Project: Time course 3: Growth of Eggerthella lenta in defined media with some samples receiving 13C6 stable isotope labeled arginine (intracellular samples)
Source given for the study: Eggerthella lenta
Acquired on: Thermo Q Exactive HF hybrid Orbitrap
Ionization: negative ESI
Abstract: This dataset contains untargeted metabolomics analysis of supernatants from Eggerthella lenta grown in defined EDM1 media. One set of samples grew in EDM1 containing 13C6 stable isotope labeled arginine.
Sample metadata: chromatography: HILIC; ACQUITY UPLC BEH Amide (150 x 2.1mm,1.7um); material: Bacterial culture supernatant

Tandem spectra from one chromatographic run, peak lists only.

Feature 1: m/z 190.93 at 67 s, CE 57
# Dominant
102.95; 146.94
# Intermediate
87.93; 103.92; 123.95
# Minor
57.98; 105.94

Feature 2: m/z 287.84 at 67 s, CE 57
# Dominant
57.98; 229.86
# Intermediate
165.92

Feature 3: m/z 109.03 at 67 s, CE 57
# Dominant
109.03
# Minor
58.78; 93.58

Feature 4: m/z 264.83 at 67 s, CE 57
# Dominant
57.98; 206.85
# Minor
96.96; 264.83

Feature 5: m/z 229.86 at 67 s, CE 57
# Dominant
57.98; 229.86
# Intermediate
165.92

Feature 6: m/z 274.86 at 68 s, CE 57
# Dominant
57.98; 172.89; 216.88
# Intermediate
145.88; 163.89
# Minor
131.92; 171.89

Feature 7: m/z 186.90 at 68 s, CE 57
# Dominant
57.98; 99.93
# Intermediate
116.93; 142.91

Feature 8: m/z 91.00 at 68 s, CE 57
# Dominant
50.38; 56.46; 63.53; 69.99; 78.83

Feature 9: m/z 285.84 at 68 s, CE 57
# Dominant
57.98; 227.87
# Intermediate
163.92

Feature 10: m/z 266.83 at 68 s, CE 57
# Dominant
57.98; 208.85
# Intermediate
206.85; 225.89
# Minor
59.97; 207.88; 266.83; 266.86

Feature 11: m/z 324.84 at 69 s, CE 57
# Dominant
57.98; 207.88; 225.89; 265.86; 266.87
# Intermediate
325.18
# Minor
193.92; 197.03; 324.84

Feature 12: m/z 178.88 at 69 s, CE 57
# Dominant
57.98; 114.94; 178.88

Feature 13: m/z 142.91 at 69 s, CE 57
# Dominant
57.98; 99.93
# Minor
142.91

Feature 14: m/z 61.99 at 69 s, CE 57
# Dominant
61.99

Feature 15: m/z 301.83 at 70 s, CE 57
# Dominant
57.98; 184.88; 202.89; 242.85; 243.86
# Intermediate
225.89
# Minor
207.88; 265.86; 301.84

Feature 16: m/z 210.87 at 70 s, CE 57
# Dominant
57.98; 182.89
# Intermediate
210.87
# Minor
162.90; 164.87

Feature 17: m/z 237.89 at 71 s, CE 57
# Dominant
57.98; 145.90; 209.90
# Intermediate
87.93; 123.95
# Minor
61.99; 178.90; 237.89

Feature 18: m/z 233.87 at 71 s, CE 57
# Dominant
57.98; 205.89
# Intermediate
185.91; 233.87
# Minor
139.91; 155.91; 187.88; 221.89

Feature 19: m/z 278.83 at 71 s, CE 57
# Dominant
184.88; 202.89; 219.85; 220.85
# Intermediate
57.98; 242.85; 278.83

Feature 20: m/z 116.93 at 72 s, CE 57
# Dominant
99.93; 116.93
# Minor
73.03; 100.93

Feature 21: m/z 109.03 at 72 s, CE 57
# Dominant
109.03
# Minor
71.28

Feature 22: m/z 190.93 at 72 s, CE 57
# Dominant
102.95; 146.94
# Intermediate
87.93; 103.92; 123.95
# Minor
105.94; 145.90

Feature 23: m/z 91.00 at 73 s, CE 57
# Dominant
66.33; 90.93; 90.98; 91.03

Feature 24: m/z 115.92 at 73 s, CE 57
# Dominant
99.93
# Minor
72.05; 98.02; 115.92; 116.07

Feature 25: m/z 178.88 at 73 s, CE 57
# Dominant
57.98; 114.94; 178.88
# Minor
104.93

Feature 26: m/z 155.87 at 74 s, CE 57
# Dominant
57.98; 155.87
# Intermediate
156.01
# Minor
92.05

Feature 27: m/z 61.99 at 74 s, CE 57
# Dominant
61.99

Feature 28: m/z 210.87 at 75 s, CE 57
# Dominant
57.98; 182.88
# Intermediate
210.87
# Minor
162.90; 164.87

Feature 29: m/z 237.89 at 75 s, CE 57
# Dominant
57.98; 145.90; 209.90
# Minor
87.93; 123.95; 237.89

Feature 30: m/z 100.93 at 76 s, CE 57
# Dominant
100.90; 100.93; 100.95
# Intermediate
56.73; 66.29; 83.16; 96.03; 100.96

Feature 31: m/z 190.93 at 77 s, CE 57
# Dominant
102.95; 146.94
# Intermediate
87.93; 103.92; 123.95
# Minor
105.94

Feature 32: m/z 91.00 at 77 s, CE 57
# Dominant
50.90; 71.14; 75.76; 89.16

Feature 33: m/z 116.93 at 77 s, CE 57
# Dominant
99.93; 116.93
# Minor
73.03

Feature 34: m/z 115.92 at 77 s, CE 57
# Dominant
99.93
# Intermediate
98.02; 115.92
# Minor
72.05; 73.03; 89.01; 116.04; 116.07

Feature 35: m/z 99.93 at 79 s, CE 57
# Dominant
99.93

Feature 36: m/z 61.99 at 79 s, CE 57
# Dominant
61.99

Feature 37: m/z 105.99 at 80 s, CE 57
# Dominant
60.00
# Intermediate
105.99

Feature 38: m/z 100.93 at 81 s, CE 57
# Dominant
99.93
# Minor
100.93; 100.95; 100.96

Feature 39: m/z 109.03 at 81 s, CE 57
# Dominant
109.03
# Minor
81.76

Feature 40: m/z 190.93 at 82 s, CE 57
# Dominant
102.95; 146.94
# Intermediate
87.93; 103.92; 123.95
# Minor
105.94

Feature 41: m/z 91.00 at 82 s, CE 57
# Dominant
62.64; 67.13

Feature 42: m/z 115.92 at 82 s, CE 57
# Dominant
99.93
# Intermediate
72.05; 98.02; 115.92
# Minor
73.03; 89.01; 116.04; 116.07

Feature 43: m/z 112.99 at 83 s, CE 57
# Dominant
69.00

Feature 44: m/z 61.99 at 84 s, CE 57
# Dominant
61.99

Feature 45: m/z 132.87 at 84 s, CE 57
# Dominant
132.87
# Minor
68.76; 90.06; 93.52; 127.17; 132.84; 133.07

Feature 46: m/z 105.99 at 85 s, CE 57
# Dominant
60.00
# Intermediate
105.99
# Minor
64.03

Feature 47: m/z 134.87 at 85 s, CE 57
# Dominant
134.87
# Minor
52.12; 52.80; 99.93; 108.52; 134.84; 134.89

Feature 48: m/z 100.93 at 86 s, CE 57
# Dominant
100.93; 100.95
# Intermediate
62.05; 100.90; 100.93

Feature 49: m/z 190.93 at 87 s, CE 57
# Dominant
102.95; 146.94
# Intermediate
87.93; 103.92; 123.95
# Minor
105.94

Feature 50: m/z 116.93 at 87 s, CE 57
# Dominant
99.93; 116.93
# Intermediate
73.03
# Minor
100.93; 117.02

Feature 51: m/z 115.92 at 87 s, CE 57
# Dominant
99.93
# Intermediate
72.05; 73.03; 98.02; 115.92; 116.04; 116.07
# Minor
89.01; 99.01; 116.03

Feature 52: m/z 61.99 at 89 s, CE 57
# Dominant
61.99

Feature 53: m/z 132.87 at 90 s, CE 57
# Dominant
132.87
# Minor
54.85; 83.59; 98.54; 112.60; 132.89; 133.07

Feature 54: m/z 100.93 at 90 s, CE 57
# Dominant
100.93; 100.95
# Intermediate
51.95; 84.95; 100.93; 100.96

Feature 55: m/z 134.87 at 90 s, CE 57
# Dominant
134.87
# Minor
50.61; 53.22; 72.81; 98.60; 99.93; 134.89

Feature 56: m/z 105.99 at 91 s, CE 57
# Dominant
60.00
# Intermediate
105.99
# Minor
50.53; 51.28; 66.29; 89.60

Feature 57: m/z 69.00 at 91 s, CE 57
# Dominant
69.00
# Minor
53.92

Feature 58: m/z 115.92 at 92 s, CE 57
# Dominant
98.02; 99.93
# Intermediate
72.05; 73.03; 115.92; 116.04
# Minor
89.01; 116.03; 116.07

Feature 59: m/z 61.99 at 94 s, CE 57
# Dominant
61.99

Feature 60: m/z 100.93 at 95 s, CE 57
# Dominant
100.93; 100.95; 100.96
# Intermediate
54.25; 59.58; 61.53; 69.16; 71.92; 100.90; 100.95

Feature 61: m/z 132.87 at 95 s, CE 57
# Dominant
132.87
# Minor
61.53; 92.89; 132.84; 132.89; 133.07

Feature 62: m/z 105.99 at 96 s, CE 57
# Dominant
60.00
# Intermediate
105.99

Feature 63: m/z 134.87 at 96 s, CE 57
# Dominant
134.87
# Minor
52.99; 75.95; 83.19; 106.97; 114.01; 134.89

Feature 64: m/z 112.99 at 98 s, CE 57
# Dominant
69.00

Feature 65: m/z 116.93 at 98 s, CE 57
# Dominant
99.93; 116.93
# Intermediate
73.03
# Minor
117.02

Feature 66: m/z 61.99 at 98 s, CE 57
# Dominant
61.99

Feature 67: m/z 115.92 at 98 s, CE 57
# Dominant
99.93
# Intermediate
72.05; 73.03; 98.02; 115.92; 116.04
# Minor
89.01; 99.01; 116.03; 116.07

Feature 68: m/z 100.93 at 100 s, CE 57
# Dominant
100.93; 100.95; 100.96
# Intermediate
53.31; 62.89; 84.95; 100.90; 100.95

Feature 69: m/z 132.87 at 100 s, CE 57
# Dominant
132.87
# Minor
58.75; 70.91; 75.79; 81.45; 85.31; 88.08; 112.35; 132.89

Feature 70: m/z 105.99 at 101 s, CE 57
# Dominant
60.00
# Intermediate
105.99
# Minor
79.45

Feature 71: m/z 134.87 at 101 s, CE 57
# Dominant
134.87
# Minor
56.80; 80.57; 83.98; 134.83; 134.89

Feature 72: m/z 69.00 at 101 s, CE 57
# Dominant
69.00
# Minor
52.45

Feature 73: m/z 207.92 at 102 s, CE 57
# Dominant
61.99
# Intermediate
103.92; 123.95; 159.86; 163.93
# Minor
65.59; 87.93; 104.93; 118.43; 119.94; 157.86; 162.84; 163.85; 179.40

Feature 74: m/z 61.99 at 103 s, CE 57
# Dominant
61.99

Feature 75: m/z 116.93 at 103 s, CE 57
# Dominant
99.93; 116.93
# Intermediate
73.03
# Minor
100.93; 117.02

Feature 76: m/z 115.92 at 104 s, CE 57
# Dominant
99.93
# Intermediate
72.05; 73.03; 98.02; 115.92; 116.04
# Minor
89.01; 99.01; 116.03; 116.07

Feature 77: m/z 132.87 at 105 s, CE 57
# Dominant
132.87
# Minor
51.04; 74.84; 84.62; 84.75; 132.84

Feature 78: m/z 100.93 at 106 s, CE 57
# Dominant
100.93; 100.95; 100.96
# Intermediate
67.17; 84.95; 100.90; 100.95

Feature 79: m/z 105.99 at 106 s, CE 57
# Dominant
60.00
# Intermediate
105.99

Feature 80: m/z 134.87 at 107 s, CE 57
# Dominant
134.87
# Minor
83.99; 93.01; 118.44; 122.63; 134.90

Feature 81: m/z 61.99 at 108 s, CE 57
# Dominant
61.99

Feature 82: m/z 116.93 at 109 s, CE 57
# Dominant
99.93; 116.93
# Intermediate
73.03
# Minor
99.01; 100.93; 117.02

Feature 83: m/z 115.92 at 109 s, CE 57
# Dominant
98.02; 99.93
# Intermediate
72.05; 73.03; 115.92; 116.04; 116.07
# Minor
89.01; 99.01; 116.03

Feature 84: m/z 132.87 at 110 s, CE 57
# Dominant
132.87
# Minor
63.30; 75.79; 77.57; 126.65; 126.82; 132.84; 132.89; 133.07

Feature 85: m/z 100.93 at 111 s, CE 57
# Dominant
100.93; 100.95; 100.96
# Intermediate
54.03; 74.95; 83.49; 100.90

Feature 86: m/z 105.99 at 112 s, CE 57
# Dominant
60.00
# Minor
59.61; 105.99

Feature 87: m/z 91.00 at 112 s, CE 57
# Dominant
51.57; 58.69; 64.61; 77.12

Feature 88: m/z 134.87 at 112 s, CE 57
# Dominant
134.87
# Minor
63.52; 99.93; 134.83; 134.89

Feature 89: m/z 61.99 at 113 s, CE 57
# Dominant
61.99

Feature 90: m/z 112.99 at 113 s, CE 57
# Dominant
69.00

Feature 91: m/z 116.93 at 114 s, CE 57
# Dominant
99.93; 116.93
# Intermediate
73.03
# Minor
117.02
